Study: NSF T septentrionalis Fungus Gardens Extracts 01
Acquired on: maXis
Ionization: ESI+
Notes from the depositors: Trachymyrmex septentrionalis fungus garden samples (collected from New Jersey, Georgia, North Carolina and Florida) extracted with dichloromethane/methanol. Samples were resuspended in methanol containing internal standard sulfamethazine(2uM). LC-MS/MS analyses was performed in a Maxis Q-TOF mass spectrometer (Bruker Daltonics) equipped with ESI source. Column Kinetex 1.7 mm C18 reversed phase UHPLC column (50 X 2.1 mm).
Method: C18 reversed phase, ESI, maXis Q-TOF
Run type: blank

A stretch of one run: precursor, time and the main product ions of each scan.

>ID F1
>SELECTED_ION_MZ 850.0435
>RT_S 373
m/z	rel. int.
282.0071	12.1
299.2567	10.0
305.2436	9.6
321.1599	11.5
330.8896	9.6
334.3007	9.6
418.6519	10.6
458.5340	9.1
459.9941	12.4
461.0157	11.6
497.2138	14.3
532.1066	12.8
562.1233	12.1
569.9566	11.6
603.7513	10.4
616.9834	11.5
670.7650	10.6
704.8991	13.2
710.4316	9.9
723.6268	11.0
787.0620	11.6
808.0037	100.0

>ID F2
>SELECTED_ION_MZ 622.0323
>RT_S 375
m/z	rel. int.
204.0555	14.6
263.1646	10.2
270.9205	13.2
285.0403	11.8
298.3044	13.0
362.2412	8.5
410.7617	8.6
422.9315	8.2
455.9826	9.0
457.9868	8.5
466.8488	13.0
471.0981	10.5
477.9839	10.2
487.9055	11.2
508.2880	13.2
514.9142	7.9
550.9554	12.7
581.3015	12.3
602.0172	12.0
604.1839	10.3
619.3691	10.0
622.0248	100.0

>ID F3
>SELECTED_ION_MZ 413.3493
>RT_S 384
m/z	rel. int.
194.9890	11.9
238.9330	11.9
244.0642	13.8
246.9217	8.8
264.8553	13.9
279.9720	10.4
282.0058	13.8
315.1446	10.5
330.1989	10.9
335.3103	7.8
350.3184	8.4
353.3203	12.5
354.2892	13.5
355.1902	13.0
355.3014	7.9
357.1836	7.9
363.1322	11.6
370.3644	16.2
371.3334	10.8
396.3195	25.1
398.3199	7.8
413.3541	100.0

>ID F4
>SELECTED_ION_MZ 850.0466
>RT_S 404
m/z	rel. int.
247.0502	12.5
285.2387	13.1
299.2589	100.0
300.2631	22.2
335.2147	14.8
351.1762	14.5
404.1768	16.0
528.3524	21.4
591.4953	12.7
592.5063	15.2
612.4180	16.0
666.9282	17.0
699.0505	12.7
702.3637	14.5
713.0471	13.9
732.0814	13.3
751.0168	14.8
766.1512	12.9
790.5508	12.5
808.0138	95.0
808.9912	23.9
850.0450	21.0

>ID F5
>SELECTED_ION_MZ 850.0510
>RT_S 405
m/z	rel. int.
256.9576	13.3
299.2579	31.6
300.2590	21.3
301.2530	10.2
351.0405	10.0
366.9669	15.2
401.0630	11.2
407.1488	11.8
448.7060	10.7
461.3713	13.6
475.7351	9.6
486.7602	13.3
493.2063	15.1
523.1942	11.8
565.4905	14.3
575.9451	11.9
611.6339	10.3
774.0223	12.5
794.9924	15.4
805.0394	11.5
807.9961	100.0
812.4159	14.9

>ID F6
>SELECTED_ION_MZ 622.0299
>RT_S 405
m/z	rel. int.
255.2921	13.6
272.9531	8.8
280.1168	14.1
293.0230	10.9
299.2563	14.2
302.9085	13.9
306.8076	15.9
328.6553	12.3
337.1053	8.8
393.9256	8.5
414.9571	13.2
415.9594	9.8
465.1400	14.2
477.9861	14.1
478.9747	15.3
489.9580	10.1
496.8033	10.1
514.2641	9.1
540.0211	15.6
541.0173	9.5
541.0474	11.0
622.0304	100.0

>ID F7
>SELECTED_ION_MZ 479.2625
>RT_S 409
m/z	rel. int.
209.0039	7.9
232.8482	4.0
296.0039	4.9
299.1082	10.2
299.1891	9.5
311.0729	4.0
316.1101	3.8
322.9600	4.8
352.7778	6.3
365.0214	5.9
370.2214	6.2
396.0032	4.9
413.1932	7.1
446.2060	7.1
479.2604	100.0

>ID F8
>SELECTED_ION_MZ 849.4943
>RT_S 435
m/z	rel. int.
239.2427	6.5
299.2598	100.0
300.2678	13.2
301.2573	5.2
332.9932	5.9
435.2419	9.9
450.2667	7.1
482.2248	7.5
482.7484	5.3
502.9543	5.1
523.0175	7.1
540.7543	7.6
576.5093	8.9
620.5192	7.6
659.4631	5.5
683.8150	8.3
727.3770	7.0
791.7467	7.0
794.4872	5.1
808.0023	59.9
809.9935	6.1
820.5142	8.2

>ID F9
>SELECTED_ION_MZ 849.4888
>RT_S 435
m/z	rel. int.
291.0769	9.4
299.2583	85.5
300.2652	35.1
301.2732	13.2
313.2726	14.6
346.1359	9.4
371.1404	10.0
378.3023	9.5
379.2270	14.9
405.4233	10.2
455.3445	15.1
510.8218	12.3
523.4607	12.9
615.9715	9.8
669.8105	10.3
671.4125	9.4
755.3244	13.3
788.4986	10.3
806.1346	10.2
807.7908	11.0
808.0007	100.0
809.0025	12.8

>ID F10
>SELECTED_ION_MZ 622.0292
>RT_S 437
m/z	rel. int.
228.9365	14.9
283.0784	13.2
288.9318	10.4
350.2879	13.8
369.3110	12.5
380.9191	7.6
386.3144	13.1
399.8601	10.3
402.9745	10.6
413.9637	11.6
415.9754	14.7
455.2084	9.0
461.9493	13.8
494.1275	8.5
539.1420	13.5
539.9993	8.7
542.0134	7.6
585.8021	12.6
601.5571	7.6
619.3781	7.9
619.4678	9.7
622.0287	100.0

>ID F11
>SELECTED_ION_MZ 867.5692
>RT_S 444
m/z	rel. int.
184.0369	33.1
193.0948	27.3
198.0549	10.7
248.0389	31.3
249.0284	11.2
249.0631	21.8
250.0695	13.2
266.0424	44.0
267.0439	15.1
273.0654	22.6
284.0549	57.8
286.0578	12.4
291.0752	100.0
291.8940	11.9
292.0782	14.4
309.0825	14.9
327.0966	77.0
466.3424	11.4
573.2289	10.7
601.2868	15.5
602.3431	12.6
647.2781	10.7

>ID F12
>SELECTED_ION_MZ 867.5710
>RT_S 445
m/z	rel. int.
184.0383	33.9
193.0984	26.0
231.0590	13.8
248.0320	49.4
249.0369	23.7
249.0593	32.0
250.0705	19.1
266.0464	62.1
267.0496	16.0
269.0391	18.9
273.0600	34.8
284.0508	57.7
291.0769	100.0
309.0886	21.1
327.0996	77.4
573.2325	16.3
589.5109	15.6
591.5101	14.2
686.1469	14.2
770.5029	14.0
777.3537	14.8
836.4284	14.8
